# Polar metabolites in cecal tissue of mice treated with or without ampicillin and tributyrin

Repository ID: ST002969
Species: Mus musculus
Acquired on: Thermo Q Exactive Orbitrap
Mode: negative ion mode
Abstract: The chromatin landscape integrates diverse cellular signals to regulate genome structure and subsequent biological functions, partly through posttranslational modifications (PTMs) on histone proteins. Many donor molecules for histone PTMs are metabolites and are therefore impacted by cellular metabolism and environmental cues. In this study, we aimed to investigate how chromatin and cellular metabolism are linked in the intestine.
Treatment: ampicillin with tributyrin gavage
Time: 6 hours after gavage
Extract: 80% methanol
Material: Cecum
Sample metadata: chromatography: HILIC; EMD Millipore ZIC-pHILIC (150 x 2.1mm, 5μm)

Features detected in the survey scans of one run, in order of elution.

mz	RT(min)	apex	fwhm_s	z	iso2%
127.015	10.16	5.5e4	21	-	-
258.079	10.16	3.9e4	10	-	-
287.089	10.16	3.8e4	8	-	-
89.052	10.19	3.8e5	8	-	-
165.078	10.19	2.8e5	63	-	-
115.021	10.19	1.9e5	25	-	-
61.008	10.19	1.0e5	17	-	-
119.035	10.19	8.6e4	8	-	-
130.051	10.22	1.6e5	29	-	-
206.082	10.22	7.0e4	10	-	-
154.087	10.22	6.7e4	217	-	-
135.971	10.22	3.9e4	10	-	-
648.301	10.23	4.3e4	32	-	-
88.916	10.25	1.4e5	19	-	-
89.079	10.25	9.0e4	19	-	-
114.024	10.25	6.2e4	25	-	-
135.051	10.25	3.9e4	8	-	-
89.052	10.28	3.7e5	15	-	-
72.998	10.28	3.3e5	10	-	-
199.072	10.28	9.2e4	21	-	-
89.133	10.28	8.6e4	13	-	-
89.002	10.28	5.1e4	10	-	-
292.140	10.32	1.2e5	29	-	-
74.025	10.32	9.4e4	27	-	-
116.929	10.32	7.0e4	50	-	-
256.086	10.35	3.4e5	199	-	-
288.084	10.35	8.3e4	13	-	-
249.079	10.35	4.9e4	10	-	-
469.122	10.35	9.3e4	23	1	7
151.061	10.38	9.4e4	11	-	-
201.058	10.38	5.1e4	19	-	-
287.088	10.38	3.8e4	8	-	-
637.142	10.39	6.6e4	21	1	8
444.181	10.39	6.1e4	21	1	-
61.008	10.41	8.4e4	25	-	-
281.248	10.41	3.9e4	35	-	-
56.996	10.41	3.9e4	10	-	-
130.041	10.44	9.3e4	13	-	-
177.077	10.44	9.0e4	19	-	-
171.068	10.44	8.7e4	11	-	-
100.041	10.44	8.1e4	27	-	-
90.010	10.44	6.7e4	13	-	-
159.030	10.44	6.6e4	21	-	-
150.067	10.44	5.6e4	13	-	-
135.945	10.44	4.0e4	36	-	-
656.298	10.45	1.3e5	29	2	-
633.295	10.45	5.9e4	29	2	-
132.057	10.47	2.6e5	13	-	-
84.009	10.47	1.6e5	99	-	-
131.036	10.47	1.5e5	8	-	-
107.044	10.47	1.4e5	13	-	-
121.052	10.47	1.4e5	8	-	-
82.030	10.47	1.4e5	17	-	-
148.052	10.47	1.3e5	10	-	-
134.036	10.47	1.2e5	13	-	-
157.052	10.47	1.2e5	8	-	-
91.030	10.47	1.2e5	10	-	-
136.052	10.47	1.2e5	13	-	-
73.029	10.47	1.1e5	36	-	-
118.041	10.47	9.9e4	10	-	-
107.025	10.47	9.1e4	13	-	-
122.036	10.47	8.8e4	13	-	-
159.068	10.47	8.7e4	13	-	-
95.025	10.47	8.2e4	13	-	-
86.025	10.47	7.7e4	17	-	-
209.030	10.47	7.2e4	44	-	-
186.078	10.47	7.0e4	8	-	-
163.062	10.47	6.6e4	13	-	-
226.996	10.47	6.5e4	23	-	-
202.109	10.47	6.4e4	21	-	-
175.025	10.47	6.3e4	19	-	-
294.993	10.47	5.6e4	21	-	-
175.062	10.47	5.4e4	11	-	-
170.997	10.47	5.2e4	27	-	-
198.078	10.47	5.1e4	6	-	-
173.083	10.47	5.1e4	10	-	-
391.064	10.47	4.8e4	11	-	-
165.040	10.47	4.8e4	23	-	-
123.020	10.47	4.8e4	8	-	-
134.072	10.47	4.5e4	13	-	-
113.036	10.47	4.2e4	8	-	-
217.035	10.51	2.5e5	19	-	-
271.070	10.51	5.6e4	19	-	-
225.113	10.51	4.3e4	13	-	-
153.030	10.54	6.5e4	27	-	-
238.128	10.54	5.6e4	69	-	-
85.004	10.54	4.0e4	23	-	-
173.046	10.54	3.8e4	17	-	-
565.120	10.54	7.9e4	52	1	-
445.129	10.54	4.3e4	11	1	8
214.022	10.57	3.9e4	17	-	-
92.007	10.60	4.4e4	207	-	-
135.971	10.63	5.5e4	42	-	-
443.193	10.64	3.5e5	19	1	4
72.997	10.67	1.9e5	35	-	-
217.083	10.67	1.1e5	17	-	-
172.062	10.67	4.7e4	35	-	-
235.082	10.70	3.5e5	15	-	-
152.023	10.70	1.7e5	17	1	-
61.008	10.70	6.2e4	6	-	-
